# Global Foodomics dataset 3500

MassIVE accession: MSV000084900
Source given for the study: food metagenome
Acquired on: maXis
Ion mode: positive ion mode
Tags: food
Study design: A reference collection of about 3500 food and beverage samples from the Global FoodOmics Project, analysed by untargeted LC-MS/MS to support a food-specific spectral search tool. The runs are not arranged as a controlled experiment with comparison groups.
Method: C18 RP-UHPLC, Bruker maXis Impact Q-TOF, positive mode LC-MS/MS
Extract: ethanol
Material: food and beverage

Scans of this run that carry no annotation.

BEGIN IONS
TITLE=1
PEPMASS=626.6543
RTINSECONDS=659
289.9402 27
290.9379 24
331.9572 26
333.9522 24
393.9671 24
394.9727 31
414.9783 35
416.9693 29
455.9928 21
456.9877 27
476.9993 37
477.9946 39
478.9915 42
540.0097 35
541.0096 156
542.0096 52
559.0188 67
560.0148 20
622.0244 41
623.0315 999
624.0344 655
625.0344 69
END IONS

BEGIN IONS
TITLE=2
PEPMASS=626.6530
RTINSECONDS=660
287.9406 23
289.9494 22
334.9500 21
352.9573 24
393.9737 27
394.9671 27
395.9744 22
413.9704 27
415.9756 35
456.9953 31
475.9896 26
476.9910 32
477.9855 38
478.9915 53
479.9998 23
540.0014 24
541.0069 149
542.0082 59
558.0209 27
559.0171 62
622.0292 41
623.0314 999
624.0343 701
625.0345 63
END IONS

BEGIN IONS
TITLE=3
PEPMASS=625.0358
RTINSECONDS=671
393.9701 25
455.9875 22
475.9938 29
477.9895 44
540.0058 110
558.0175 36
622.0291 999
623.0322 173
END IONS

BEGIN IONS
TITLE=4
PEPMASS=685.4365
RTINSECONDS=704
685.4360 999
END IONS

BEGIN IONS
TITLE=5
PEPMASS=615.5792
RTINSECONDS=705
615.5782 999
END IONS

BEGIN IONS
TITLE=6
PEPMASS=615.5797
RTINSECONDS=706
615.5805 999
END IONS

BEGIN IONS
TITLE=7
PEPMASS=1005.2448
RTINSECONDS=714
1003.2430 999
1005.2448 830
END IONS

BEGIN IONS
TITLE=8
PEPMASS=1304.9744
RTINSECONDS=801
282.8829 22
622.0284 27
681.9592 21
701.9617 999
702.9631 154
703.9596 445
704.9605 48
705.9718 29
711.9557 62
712.9573 29
713.9584 39
739.9615 21
1304.9719 139
END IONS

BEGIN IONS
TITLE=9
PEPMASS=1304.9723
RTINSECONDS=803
266.9086 24
282.8838 25
622.0316 29
681.9695 26
683.9547 26
701.9609 999
702.9670 128
703.9610 449
704.9598 53
711.9510 73
713.9492 35
739.9625 21
1304.9731 180
END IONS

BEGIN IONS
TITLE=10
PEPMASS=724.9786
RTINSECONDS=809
582.0228 71
602.0216 59
622.0308 130
681.9581 55
701.9639 999
702.9645 158
703.9584 498
704.9592 51
711.9616 98
END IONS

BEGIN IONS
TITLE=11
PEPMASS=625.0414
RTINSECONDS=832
393.9705 24
455.9870 22
475.9944 26
477.9897 45
540.0055 120
558.0164 38
622.0288 999
623.0323 181
END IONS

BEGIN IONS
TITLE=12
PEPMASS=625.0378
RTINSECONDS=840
393.9709 27
455.9875 23
475.9937 26
477.9886 47
540.0055 124
558.0148 47
622.0286 999
623.0316 174
END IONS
